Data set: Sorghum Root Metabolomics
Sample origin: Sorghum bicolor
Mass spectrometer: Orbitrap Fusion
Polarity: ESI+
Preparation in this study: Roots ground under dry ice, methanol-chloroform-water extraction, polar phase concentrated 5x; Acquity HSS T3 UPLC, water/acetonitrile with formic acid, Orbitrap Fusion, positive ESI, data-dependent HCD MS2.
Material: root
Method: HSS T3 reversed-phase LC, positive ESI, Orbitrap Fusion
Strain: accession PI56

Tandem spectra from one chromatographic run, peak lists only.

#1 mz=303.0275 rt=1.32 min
[190.0057]=6.0
[190.9886]=38.2
[200.9725]=3.3
[213.7718]=2.5
[218.9836]=100.0
[233.0107]=35.1

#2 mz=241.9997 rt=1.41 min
[134.9988]=10.9
[153.0095]=10.7
[162.9938]=27.3
[172.9790]=2.1
[190.9888]=100.0
[218.9837]=95.1
[231.9698]=2.1

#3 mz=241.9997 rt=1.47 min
[134.9985]=10.6
[153.0091]=10.9
[162.9934]=27.3
[190.9884]=100.0
[200.9734]=2.0
[218.9834]=93.7

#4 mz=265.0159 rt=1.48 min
[134.9990]=9.3
[144.9835]=2.3
[153.0097]=4.1
[162.9940]=17.3
[172.9786]=9.2
[190.9890]=72.1
[200.9734]=16.4
[218.9841]=100.0

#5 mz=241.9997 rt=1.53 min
[84.9594]=2.2
[134.9985]=10.7
[153.0090]=10.9
[162.9934]=28.1
[172.9782]=2.4
[190.9884]=100.0
[200.9735]=2.1
[218.9834]=94.5

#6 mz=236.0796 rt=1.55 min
[149.0110]=28.3
[162.0428]=100.0
[177.0663]=19.3

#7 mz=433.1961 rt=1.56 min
[133.0162]=2.3
[149.0109]=50.6
[162.0426]=8.8
[177.0660]=19.4
[192.0895]=8.7
[196.8680]=15.4
[212.8419]=71.4
[236.0793]=100.0

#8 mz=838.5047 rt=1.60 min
[196.8688]=9.8
[212.8422]=100.0
[214.8398]=12.3
[354.7743]=39.8
[370.7484]=60.5
[386.7227]=13.1
[496.7049]=6.6
[512.6804]=32.9
[528.6542]=48.9
[544.6299]=11.3
[571.2657]=2.8
[670.4626]=2.8
[670.5862]=11.5
[673.2438]=2.9
[686.5632]=9.1
[702.5373]=3.6

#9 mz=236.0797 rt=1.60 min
[80.9787]=2.5
[135.9977]=2.4
[149.0111]=30.7
[162.0428]=100.0
[177.0663]=19.5

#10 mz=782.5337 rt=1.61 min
[196.8682]=7.5
[212.8419]=100.0
[214.8399]=34.4
[255.8305]=5.5
[354.7733]=32.4
[356.7715]=29.6
[370.7473]=61.6
[372.7454]=73.2
[386.7225]=13.8
[388.7189]=15.6
[399.0274]=5.2
[495.7988]=5.6
[528.6521]=28.7
[530.6508]=60.8
[544.6254]=6.5
[546.6243]=28.1

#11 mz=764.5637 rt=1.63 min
[97.1143]=4.5
[122.9241]=100.0
[124.9222]=33.2
[190.9115]=20.2
[192.1905]=4.6
[192.9102]=10.8
[206.8857]=92.5
[208.8839]=43.3
[212.8420]=6.6
[274.8731]=25.1
[276.8717]=15.8
[290.8477]=14.1
[292.8445]=12.1
[346.7311]=4.9
[755.5568]=5.4

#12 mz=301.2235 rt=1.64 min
[104.1065]=100.0
[173.4986]=15.1
[173.5182]=17.9

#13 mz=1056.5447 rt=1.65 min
[122.9242]=100.0
[124.9221]=17.0
[156.1148]=13.0
[206.8855]=94.3
[251.0295]=18.4
[254.8881]=12.4
[274.8727]=56.2
[277.8651]=14.6
[290.8473]=70.2
[290.9757]=13.6
[329.0264]=16.0
[344.9984]=58.2
[345.0422]=14.4
[346.9986]=29.2
[366.9838]=15.3
[456.1266]=15.3
[458.7690]=15.9
[645.4940]=16.0
[1024.3425]=17.5

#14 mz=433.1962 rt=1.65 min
[112.8957]=2.7
[149.0108]=49.5
[162.0425]=8.1
[177.0660]=18.9
[181.9612]=2.3
[192.0897]=8.3
[212.8430]=6.3
[234.8339]=2.8
[236.0796]=100.0

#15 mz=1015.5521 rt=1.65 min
[122.9241]=60.8
[124.9226]=7.1
[149.8909]=3.3
[190.9120]=15.5
[206.8857]=100.0
[208.8842]=30.6
[208.9719]=16.3
[222.9883]=4.3
[274.8732]=57.7
[276.8715]=18.8
[290.8473]=52.9
[292.8460]=27.0
[344.9989]=64.3
[346.9992]=6.0
[358.8370]=5.5
[372.8985]=3.3
[382.9550]=9.6
[406.0055]=3.7
[428.9581]=4.6
[466.9143]=4.6
[677.4113]=3.4

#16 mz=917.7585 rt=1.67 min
[122.9143]=3.5
[122.9241]=18.3
[124.9222]=5.9
[206.8853]=15.9
[208.8839]=6.2
[208.9722]=18.3
[210.9716]=4.2
[222.9877]=9.1
[224.9841]=3.2
[256.8345]=2.8
[274.8733]=5.3
[276.8717]=5.0
[282.0977]=3.2
[290.8464]=9.8
[292.8471]=4.1
[329.0236]=6.8
[329.9182]=2.8
[344.9985]=100.0
[346.0060]=3.7
[346.9976]=24.5
[382.9537]=5.3
[386.2414]=3.0
[564.8854]=3.2
[865.6977]=3.2

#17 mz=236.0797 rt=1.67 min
[149.0110]=33.6
[162.0427]=100.0
[177.0662]=20.0

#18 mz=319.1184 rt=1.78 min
[104.1066]=38.5
[136.0616]=19.7
[184.0639]=100.0

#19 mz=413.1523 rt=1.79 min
[104.1065]=64.8
[127.0321]=38.5
[184.0635]=25.4
[186.1057]=100.0
[196.0601]=2.8
[200.1216]=4.3
[230.0956]=63.2

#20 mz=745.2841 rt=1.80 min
[84.0434]=3.3
[91.0659]=3.3
[97.0117]=3.0
[104.1065]=100.0
[184.0635]=41.4
[217.1184]=6.0
[287.1636]=27.1
[288.7931]=2.9

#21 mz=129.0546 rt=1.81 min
[84.0441]=7.4
[84.0804]=100.0
[85.0644]=37.6

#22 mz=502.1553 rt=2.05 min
[103.0795]=5.6
[137.0591]=10.1
[142.0862]=5.8
[159.0580]=11.6
[175.0758]=6.8
[184.0964]=11.0
[243.1163]=5.8
[261.1266]=51.5
[303.1357]=5.8
[311.1285]=6.2
[343.1695]=18.0
[369.1473]=5.8
[387.1573]=8.2
[405.1691]=100.0
[406.8306]=5.4
[421.8549]=5.5

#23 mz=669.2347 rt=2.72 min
[80.8155]=2.8
[136.0616]=12.7
[141.7221]=2.7
[152.0566]=100.0
[173.4989]=11.2
[173.5183]=14.1
[188.4357]=2.6
[355.5971]=2.4
[518.5549]=2.7

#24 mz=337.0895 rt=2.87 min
[113.0163]=38.3
[118.0857]=19.1
[141.0113]=45.9
[142.0190]=11.2
[146.9883]=3.9
[193.0436]=4.7
[195.8323]=4.1
[207.0584]=14.2
[221.0376]=3.7
[235.0267]=5.3
[235.0535]=100.0
[246.0692]=19.2
[260.0843]=7.1
[261.0367]=3.7
[261.0931]=87.5
[276.1163]=29.2
[294.1273]=9.6
[321.8410]=3.4

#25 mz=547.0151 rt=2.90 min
[139.0024]=5.7
[163.0178]=6.6
[173.0024]=8.5
[216.9920]=27.4
[235.0023]=28.1
[239.0130]=28.2
[255.0062]=4.0
[257.0233]=8.3
[264.9922]=12.5
[267.0078]=23.1
[283.0030]=36.0
[285.0191]=5.6
[292.9877]=14.8
[301.0138]=12.4
[310.9979]=94.6
[329.0083]=37.1
[336.9773]=40.9
[343.2955]=4.4
[354.9875]=91.6
[372.9982]=100.0
[470.5435]=4.5

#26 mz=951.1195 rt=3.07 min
[113.1518]=2.0
[202.1069]=2.3
[247.0507]=2.4
[260.0085]=2.3
[344.0668]=6.1
[362.0763]=26.3
[403.0913]=8.3
[456.1188]=5.6
[474.1303]=21.9
[492.0564]=3.9
[492.1394]=100.0
[835.2444]=2.2

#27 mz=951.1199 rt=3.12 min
[202.1066]=4.1
[344.0667]=4.9
[362.0766]=19.4
[403.0924]=8.6
[456.1171]=5.6
[474.1296]=17.2
[492.1396]=100.0

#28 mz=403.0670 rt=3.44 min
[81.3105]=4.6
[173.4982]=10.2
[173.5162]=30.8
[195.0086]=6.7
[241.0139]=100.0
[323.2469]=4.8

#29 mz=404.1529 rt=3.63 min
[121.8348]=3.0
[123.8309]=3.1
[219.0453]=3.9
[225.8602]=3.2
[241.0143]=4.3
[242.0156]=3.4
[242.0999]=16.6
[287.1096]=25.8
[333.1145]=7.9
[333.8244]=3.8
[404.1532]=100.0

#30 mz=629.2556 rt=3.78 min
[146.0602]=5.5
[155.8532]=3.6
[188.0702]=100.0
[205.0963]=12.2
[403.0341]=4.1
[548.3199]=4.2
[569.5254]=4.2
